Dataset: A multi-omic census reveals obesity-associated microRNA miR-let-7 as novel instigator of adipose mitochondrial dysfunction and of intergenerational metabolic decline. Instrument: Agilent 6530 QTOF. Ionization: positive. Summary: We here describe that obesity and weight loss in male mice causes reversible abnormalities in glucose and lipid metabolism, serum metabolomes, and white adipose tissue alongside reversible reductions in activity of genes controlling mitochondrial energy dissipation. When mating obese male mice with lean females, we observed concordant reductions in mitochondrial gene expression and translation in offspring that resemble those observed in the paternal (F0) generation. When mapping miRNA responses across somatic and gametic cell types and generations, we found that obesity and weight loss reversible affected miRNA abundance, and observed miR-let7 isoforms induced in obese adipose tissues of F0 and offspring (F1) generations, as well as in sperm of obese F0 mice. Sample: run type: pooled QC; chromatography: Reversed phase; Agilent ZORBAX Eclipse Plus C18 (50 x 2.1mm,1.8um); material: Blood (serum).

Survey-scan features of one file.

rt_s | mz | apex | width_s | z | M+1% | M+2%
255 | 748.649 | 3.1e3 | 2 | - | - | -
255 | 748.402 | 2.7e3 | 3 | 2 | 74 | -
255 | 748.152 | 1.6e3 | 2 | 1 | 73 | -
255 | 833.754 | 1.5e3 | 2 | - | - | -
255 | 718.329 | 1.3e3 | 4 | - | - | -
255 | 997.200 | 9.6e2 | 3 | 3 | 162 | -
255 | 849.229 | 8.5e2 | 3 | - | - | -
255 | 851.359 | 7.0e2 | 2 | - | - | -
256 | 598.920 | 1.8e3 | 3 | - | - | -
256 | 486.581 | 1.4e3 | 2 | 3 | 64 | -
256 | 740.363 | 1.4e3 | 2 | 2 | 100 | -
256 | 599.317 | 1.2e3 | 2 | - | - | -
256 | 849.218 | 8.7e2 | 3 | 1 | 78 | -
256 | 76.040 | 2.3e3 | 2 | - | - | -
256 | 569.288 | 1.5e3 | 2 | - | - | -
256 | 103.040 | 1.1e3 | 2 | - | - | -
256 | 735.774 | 1.8e3 | 3 | 2 | 64 | -
256 | 311.171 | 1.6e3 | 2 | - | - | -
256 | 318.194 | 9.0e2 | 2 | - | - | -
257 | 347.133 | 3.6e3 | 2 | - | - | -
257 | 312.169 | 2.3e3 | 2 | - | - | -
257 | 262.164 | 1.8e3 | 2 | - | - | -
257 | 284.147 | 1.6e3 | 2 | - | - | -
257 | 597.785 | 1.5e3 | 2 | - | - | -
257 | 685.852 | 1.4e3 | 2 | 2 | 93 | -
257 | 410.109 | 1.1e3 | 2 | - | - | -
257 | 118.086 | 3.9e3 | 10 | - | - | -
257 | 838.447 | 3.9e3 | 2 | 1 | 64 | -
257 | 619.235 | 2.2e3 | 2 | - | - | -
257 | 312.164 | 2.2e3 | 2 | - | - | -
257 | 781.832 | 9.9e2 | 2 | - | - | -
257 | 64.080 | 8.4e2 | 3 | - | - | -
257 | 597.258 | 1.1e3 | 3 | - | - | -
257 | 800.420 | 1.0e3 | 2 | 3 | 101 | -
257 | 380.199 | 9.1e2 | 2 | - | - | -
258 | 792.762 | 4.2e3 | 2 | 3 | 135 | -
258 | 144.080 | 3.9e3 | 2 | - | - | -
258 | 81.521 | 2.7e3 | 31 | - | - | -
258 | 595.574 | 2.2e3 | 2 | - | - | -
258 | 116.977 | 1.0e3 | 13 | - | - | -
258 | 373.241 | 1.6e3 | 1 | - | - | -
258 | 399.164 | 9.8e2 | 3 | - | - | -
258 | 372.226 | 2.7e3 | 2 | - | - | -
258 | 273.086 | 1.2e3 | 2 | - | - | -
258 | 149.987 | 8.3e2 | 7 | - | - | -
258 | 411.180 | 8.2e2 | 2 | - | - | -
259 | 325.145 | 3.9e3 | 3 | 2 | 33 | -
259 | 652.797 | 2.9e3 | 2 | 2 | 85 | -
259 | 665.260 | 1.8e3 | 2 | - | - | -
259 | 319.167 | 1.2e3 | 1 | - | - | -
259 | 266.141 | 1.1e3 | 2 | - | - | -
259 | 257.102 | 9.7e2 | 2 | - | - | -
259 | 195.994 | 8.5e2 | 10 | - | - | -
259 | 89.060 | 7.6e2 | 4 | - | - | -
259 | 114.088 | 2.7e3 | 2 | - | - | -
259 | 360.209 | 8.3e2 | 2 | - | - | -
259 | 300.201 | 7.7e2 | 4 | - | - | -
259 | 219.042 | 2.6e3 | 3 | - | - | -
259 | 140.068 | 2.6e3 | 6 | - | - | -
259 | 802.828 | 2.0e3 | 3 | - | - | -
259 | 145.047 | 1.1e3 | 4 | - | - | -
259 | 201.110 | 1.1e3 | 2 | - | - | -
259 | 1002.780 | 1.1e3 | 4 | 2 | 127 | -
259 | 136.050 | 1.1e3 | 4 | - | - | -
259 | 333.141 | 9.2e2 | 2 | - | - | -
260 | 802.424 | 1.9e3 | 3 | - | - | -
260 | 179.127 | 1.7e3 | 2 | - | - | -
260 | 1003.028 | 1.7e3 | 3 | - | - | -
260 | 179.990 | 1.7e3 | 20 | - | - | -
260 | 803.035 | 1.0e3 | 3 | - | - | -
260 | 803.225 | 9.0e2 | 3 | - | - | -
260 | 291.120 | 8.3e2 | 1 | - | - | -
260 | 453.235 | 3.7e3 | 2 | - | - | -
260 | 802.629 | 2.2e3 | 2 | - | - | -
260 | 669.025 | 1.9e3 | 3 | 3 | 74 | -
260 | 106.086 | 1.8e3 | 27 | - | - | -
260 | 172.957 | 1.2e3 | 6 | - | - | -
260 | 340.173 | 9.6e2 | 3 | - | - | -
260 | 803.019 | 9.0e2 | 4 | - | - | -
260 | 105.041 | 8.3e2 | 3 | - | - | -
260 | 100.157 | 8.1e2 | 6 | - | - | -
260 | 668.858 | 1.9e3 | 3 | 3 | 104 | -
260 | 243.120 | 1.8e3 | 2 | - | - | -
260 | 167.013 | 1.6e3 | 8 | - | - | -
260 | 924.014 | 1.3e3 | 39 | - | - | -
260 | 329.153 | 9.3e2 | 2 | - | - | -
260 | 517.296 | 7.8e2 | 2 | - | - | -
261 | 802.227 | 8.9e2 | 2 | - | - | -
261 | 190.107 | 8.3e2 | 3 | - | - | -
261 | 245.185 | 3.7e3 | 2 | - | - | -
261 | 261.097 | 3.6e3 | 2 | - | - | -
261 | 765.377 | 3.2e3 | 2 | - | - | -
261 | 90.508 | 1.2e3 | 6 | - | - | -
261 | 65.020 | 9.0e2 | 11 | - | - | -
261 | 113.963 | 7.9e2 | 4 | - | - | -
261 | 710.976 | 7.7e2 | 2 | - | - | -
261 | 276.064 | 3.6e3 | 3 | - | - | -
261 | 102.015 | 2.2e3 | 27 | - | - | -
261 | 259.118 | 1.5e3 | 2 | - | - | -
262 | 344.681 | 3.6e3 | 2 | - | - | -
